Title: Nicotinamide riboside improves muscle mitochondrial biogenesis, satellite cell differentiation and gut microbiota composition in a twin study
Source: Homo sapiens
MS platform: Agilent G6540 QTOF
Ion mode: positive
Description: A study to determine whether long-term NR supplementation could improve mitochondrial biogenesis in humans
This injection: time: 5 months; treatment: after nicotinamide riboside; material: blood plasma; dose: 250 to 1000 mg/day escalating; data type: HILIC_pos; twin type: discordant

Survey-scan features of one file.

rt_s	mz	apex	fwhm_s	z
408	229.199	5.8e2	30	-
408	199.128	5.7e2	9	-
408	112.039	4.4e2	2	-
408	193.144	4.8e2	5	-
408	123.055	4.4e2	27	-
408	208.137	4.2e2	5	-
409	208.134	5.7e2	6	-
409	413.265	5.2e2	15	-
409	340.351	4.8e2	22	-
409	423.998	4.1e2	12	-
409	679.507	3.9e2	5	-
409	244.190	8.6e2	13	-
409	409.371	3.9e2	13	-
410	239.149	7.7e2	6	-
410	312.360	5.9e2	5	-
411	199.131	6.5e2	11	-
411	205.082	5.0e2	7	-
411	251.185	4.0e2	12	-
412	175.144	2.1e3	3	-
412	222.113	9.9e2	6	-
412	425.368	5.2e2	6	-
412	147.053	4.9e2	5	-
412	709.513	4.5e2	7	-
412	225.131	5.9e2	26	-
413	193.142	8.4e2	12	-
413	468.967	6.1e2	5	-
413	341.898	4.9e2	7	-
413	357.246	4.2e2	4	-
413	158.964	4.2e2	11	-
414	382.927	4.7e2	9	-
414	336.321	6.3e2	12	-
414	172.956	5.5e2	7	-
414	145.076	4.3e2	7	-
414	211.144	4.0e2	7	-
415	227.174	9.9e2	9	-
416	530.789	2.0e3	6	2
416	208.136	5.9e2	3	-
416	437.341	4.7e2	6	-
416	308.294	7.7e2	20	-
416	226.162	4.3e2	5	-
416	138.056	4.0e2	6	-
417	134.045	6.9e2	3	-
417	312.327	6.2e2	8	-
417	162.113	4.5e2	16	-
417	425.365	4.3e2	22	-
418	222.113	7.1e2	7	-
418	708.504	6.7e2	6	-
419	365.066	1.0e3	4	-
419	256.002	1.0e3	3	-
419	200.040	8.3e2	5	-
419	166.122	5.3e2	7	-
419	387.047	4.3e2	4	-
419	266.221	3.8e2	10	-
419	139.049	3.8e2	9	-
419	208.133	6.2e2	4	-
419	502.088	6.1e2	3	-
419	157.133	5.8e2	29	-
419	378.323	5.5e2	6	-
419	251.183	5.2e2	6	-
419	181.132	4.8e2	8	-
419	198.157	4.4e2	3	-
420	130.087	5.0e2	6	-
420	240.029	4.4e2	5	-
420	565.560	3.9e2	6	-
420	83.060	4.7e2	7	-
420	142.097	4.6e2	24	-
420	226.157	4.5e2	4	-
421	227.174	7.5e2	4	-
421	184.144	4.5e2	12	-
422	143.117	8.0e2	4	-
422	556.442	7.6e2	48	-
422	483.407	6.9e2	12	-
422	453.396	4.9e2	27	-
422	124.039	4.2e2	10	-
422	428.389	3.9e2	4	-
422	428.337	7.2e2	37	-
422	364.341	5.4e2	4	-
422	780.634	4.9e2	6	-
422	469.390	3.9e2	16	-
423	244.189	7.0e2	3	-
423	109.076	8.1e2	12	-
423	615.488	5.4e2	2	-
424	584.472	6.0e2	21	-
424	226.182	5.1e2	18	-
425	114.055	4.8e2	9	-
425	282.279	4.0e2	3	-
425	384.402	3.8e2	32	-
425	312.362	6.8e2	11	-
425	322.286	5.0e2	40	-
425	208.134	4.3e2	9	-
425	358.367	4.2e2	13	-
426	540.447	8.3e2	5	-
426	111.055	4.0e2	21	-
427	199.132	6.5e2	2	-
427	316.321	5.5e2	18	-
427	145.076	5.0e2	31	-
427	229.199	4.9e2	9	-
427	172.956	4.4e2	6	-
427	211.088	4.1e2	5	-
427	437.345	3.9e2	7	-
427	184.986	1.7e3	9	-
427	377.326	4.1e2	16	-
428	267.016	6.2e2	4	-
428	266.224	5.7e2	9	-
428	176.952	4.6e2	4	-
428	116.071	7.0e2	4	-
428	364.342	5.8e2	7	-
428	112.039	4.5e2	16	-
428	571.460	4.1e2	26	-
429	197.101	1.7e3	4	-
429	380.338	8.8e2	16	-
429	103.050	4.8e2	6	-
429	114.065	4.6e2	4	-
430	186.981	7.2e2	10	-
430	165.111	4.8e2	12	-
430	924.014	7.4e2	35	-
430	312.326	4.7e2	26	-
430	225.129	4.3e2	7	-
430	385.350	4.1e2	9	-
431	141.958	8.3e2	9	-
431	325.200	4.5e2	8	-
431	702.535	3.8e2	14	-
431	311.313	5.2e2	10	-
431	199.128	4.3e2	6	-
431	195.186	4.3e2	15	-
431	172.134	4.0e2	6	-
432	408.368	1.0e3	29	-
432	226.178	6.4e2	7	-
432	114.091	5.2e2	16	-
432	172.956	3.8e2	6	-
433	413.265	5.1e2	20	-
433	184.147	4.0e2	7	-
433	527.434	7.0e2	27	-
433	273.251	4.0e2	15	-
433	709.512	3.8e2	13	-
433	384.398	3.7e2	7	-
434	272.233	5.3e2	7	-
434	378.323	4.9e2	17	-
434	174.955	4.3e2	12	-
434	601.470	4.0e2	6	-
434	222.112	8.7e2	18	-
434	243.287	6.8e2	12	-
434	368.998	4.5e2	5	-
434	211.086	4.3e2	6	-
434	239.147	4.1e2	10	-
434	90.935	3.8e2	16	-
435	600.468	6.0e2	44	-
435	152.120	5.1e2	9	-
435	565.566	5.1e2	39	-
436	244.191	1.1e3	6	-
438	129.102	1.0e3	4	-
438	84.081	6.6e2	2	-
438	493.121	6.5e2	2	-
438	184.144	3.7e2	13	-
438	176.142	3.7e2	4	-
438	347.138	1.2e3	2	-
438	247.037	5.7e2	4	-
439	364.339	6.6e2	16	-
439	276.196	9.3e2	30	-
439	226.159	7.6e2	7	-
439	325.200	4.5e2	6	-
440	614.480	6.9e2	7	-
440	208.134	5.6e2	7	-
441	212.144	9.9e2	12	-
441	199.142	5.7e2	7	-
441	707.488	4.3e2	34	-
441	437.342	3.9e2	4	-
441	115.087	1.4e3	3	-
441	257.223	4.0e2	7	-
441	242.221	3.7e2	6	-
442	425.363	3.9e2	6	-
442	229.199	3.8e2	4	-
442	239.148	7.1e2	6	-
442	287.890	5.7e2	7	-
442	227.176	5.4e2	13	-
442	165.111	4.5e2	4	-
443	237.233	5.8e2	17	-
443	658.512	5.2e2	9	-
444	141.959	2.0e3	13	-
444	64.016	1.2e3	18	-
444	358.368	4.9e2	13	-
445	105.954	1.3e3	10	-
445	287.887	7.6e2	5	-
445	251.183	5.6e2	6	-
445	193.930	4.2e2	6	-
445	209.947	4.0e2	5	-
445	203.064	5.4e2	31	-
445	180.990	3.9e2	7	-
446	350.326	1.1e3	65	-
446	168.123	7.9e2	8	-
446	157.133	5.0e2	18	-
447	172.956	9.4e2	10	-
447	483.409	6.9e2	24	-
447	437.348	6.0e2	12	-
447	145.985	5.7e2	23	-
447	97.968	5.7e2	9	-
447	184.985	4.3e2	10	-
447	174.955	4.8e2	10	-
449	239.150	5.3e2	16	-
449	237.231	5.2e2	9	-
449	398.372	4.2e2	13	-
449	780.630	4.1e2	6	-
449	708.499	6.2e2	4	-
449	325.202	3.8e2	7	-
450	340.347	4.9e2	5	-
450	226.179	4.8e2	12	-
450	312.362	8.5e2	23	-
450	195.187	5.3e2	3	-
451	310.310	1.3e3	49	-
451	364.339	1.3e3	6	-
451	136.112	1.0e3	10	-
451	708.507	6.5e2	5	1
451	214.253	4.5e2	8	-
451	90.935	4.2e2	14	-
451	153.137	4.0e2	4	-
451	366.371	3.9e2	6	-
451	162.126	3.9e2	11	-
452	664.456	8.3e2	16	1
452	336.322	7.4e2	31	-
452	237.234	5.5e2	7	-
452	111.055	5.4e2	21	-
452	285.298	4.5e2	11	-
452	279.158	4.2e2	4	-
452	123.055	4.1e2	13	-
453	181.988	5.5e2	8	-
453	199.126	4.7e2	4	-
453	273.252	4.3e2	7	-
453	355.011	1.2e3	2	-
453	165.111	3.9e2	6	-
454	322.286	5.2e2	15	-
454	425.370	3.9e2	5	-
454	138.058	3.8e2	5	-
455	158.154	1.2e3	6	-
455	109.076	8.9e2	9	-
455	223.991	6.2e2	6	-
455	255.942	4.3e2	5	-
456	110.008	1.9e3	6	-
456	239.017	1.1e3	4	-
456	111.009	6.4e2	4	-
456	195.185	5.0e2	21	-
456	229.199	4.8e2	10	-
456	350.015	1.6e3	3	-
456	197.991	6.2e2	5	-
457	166.121	4.5e2	6	-
457	242.223	4.2e2	6	-
458	153.033	9.2e2	5	-
459	199.131	5.0e2	6	-
460	156.076	4.6e2	6	-
460	436.343	1.3e3	4	-
460	675.671	3.8e2	6	-
461	371.000	1.1e3	3	-
461	157.169	6.4e2	7	-
461	150.127	4.0e2	3	-
462	537.535	8.5e2	49	-
462	336.320	7.6e2	9	-
462	226.183	6.4e2	9	-
463	146.081	4.3e2	3	-
463	158.962	3.9e2	10	-
464	226.159	7.2e2	24	-
464	312.324	5.4e2	10	-
464	675.677	4.9e2	7	-
464	172.956	6.5e2	9	-
465	308.294	7.8e2	12	-
465	437.344	4.8e2	18	-
466	193.142	7.7e2	6	-
466	223.989	4.4e2	11	-
466	272.234	4.3e2	10	-
466	112.039	4.6e2	8	-
466	165.111	4.6e2	4	-
466	243.206	3.9e2	11	-
467	346.009	5.0e2	15	-
467	413.265	4.0e2	7	-
467	266.224	4.1e2	8	-
468	184.985	5.0e2	13	-
468	311.313	3.8e2	6	-
469	316.320	5.4e2	13	-
469	664.456	7.8e2	14	1
469	237.231	5.3e2	10	-
470	142.097	6.7e2	10	-
471	284.295	1.0e3	27	-
471	137.071	6.7e2	9	-
471	347.017	3.9e2	16	-
471	615.487	4.4e2	6	-
471	409.374	4.3e2	6	-
472	527.433	5.2e2	16	-
472	235.001	4.1e2	16	-
472	125.986	9.8e2	5	-
472	225.130	5.9e2	10	-
472	229.199	4.0e2	6	-
473	237.234	5.3e2	19	-
473	181.134	4.8e2	7	-
473	239.082	4.6e2	7	-
473	453.398	4.0e2	10	-
474	336.321	7.6e2	19	-
474	614.484	6.2e2	14	-
474	157.170	4.2e2	7	-
474	145.076	4.0e2	13	-
476	202.996	5.1e2	7	-
477	263.087	1.2e3	3	-
477	387.838	7.0e2	4	-
477	675.676	6.6e2	9	-
477	350.931	6.5e2	3	-
477	377.326	5.1e2	34	-
477	526.818	3.9e2	2	-
477	382.882	1.5e3	2	-
477	366.911	1.4e3	3	-
477	142.939	1.0e3	7	-
477	366.373	4.3e2	5	-
478	308.914	9.8e2	4	-
478	111.055	6.3e2	9	-
478	486.859	5.5e2	2	-
478	249.108	5.5e2	2	-
478	358.367	4.7e2	13	-
478	313.870	4.6e2	5	-
478	234.948	1.1e3	10	-
478	312.362	9.6e2	7	-
478	199.134	6.0e2	18	-
478	129.103	5.7e2	6	-
478	112.040	5.3e2	6	-
479	103.050	4.1e2	22	-
480	512.414	7.7e2	11	-
480	213.196	3.8e2	16	-
480	109.076	1.2e3	13	-
480	226.180	5.7e2	10	-
480	199.129	4.7e2	4	-
480	364.337	4.3e2	4	-
480	272.234	3.9e2	12	-
480	393.291	3.7e2	29	-
481	279.161	6.1e2	12	-
481	184.986	4.3e2	7	-
481	156.076	3.9e2	6	-
481	538.538	3.9e2	15	-
482	276.196	9.0e2	23	-
482	104.070	8.7e2	9	-
482	195.187	4.7e2	7	-
483	364.344	5.7e2	4	-
483	239.083	4.3e2	8	-
484	136.112	7.3e2	8	-
484	172.955	5.0e2	7	-
484	157.170	4.7e2	7	-
485	146.080	5.8e2	14	-
485	218.978	9.2e2	14	-
485	227.171	5.9e2	6	-
485	123.055	5.8e2	10	-
485	428.337	5.2e2	12	-
485	325.202	4.5e2	9	-
485	90.935	3.9e2	8	-
486	212.142	6.8e2	6	-
486	300.199	3.8e2	4	-
486	225.132	6.0e2	6	-
486	395.356	5.3e2	13	-
487	565.564	4.4e2	7	-
488	208.133	8.3e2	18	-
488	386.865	6.8e2	10	-
488	464.803	4.9e2	3	-
488	316.320	4.6e2	16	-
488	64.016	2.1e3	7	-
488	344.877	1.0e3	7	-
488	578.792	5.4e2	3	-
488	364.956	5.0e2	9	-
488	312.326	4.9e2	5	-
488	133.075	3.9e2	4	-
489	448.834	2.1e3	4	-
489	385.902	1.3e3	4	-
489	84.960	1.2e3	10	-
489	344.874	9.7e2	6	-
489	152.118	7.4e2	13	-
489	474.831	7.3e2	4	-
489	552.793	6.6e2	2	-
489	412.862	5.2e2	6	-
489	359.902	1.3e3	6	-
489	143.117	6.7e2	40	-
489	195.186	5.1e2	12	-
489	401.874	4.0e2	8	-
489	600.472	4.0e2	5	-
490	323.932	7.7e2	15	-
490	427.888	5.8e2	9	-
490	245.916	5.1e2	6	-
490	391.859	3.8e2	8	-
491	516.822	7.6e2	4	-
491	226.158	7.3e2	23	-
491	307.907	5.1e2	6	-
491	413.264	5.1e2	12	-
491	340.352	4.5e2	20	-
491	193.142	8.3e2	6	-
491	256.947	6.1e2	6	-
492	123.084	7.5e2	26	-
493	235.000	1.7e3	13	-
493	527.431	4.2e2	6	-
493	177.957	5.5e2	7	-
493	243.288	5.2e2	6	-
493	358.366	4.7e2	21	-
494	282.906	1.5e3	9	-
494	284.296	8.6e2	7	-
494	496.416	4.3e2	5	-
494	227.174	5.8e2	14	-
494	437.349	5.2e2	6	-
494	168.120	4.8e2	4	-
495	137.071	4.1e2	24	-
496	380.337	6.6e2	13	-
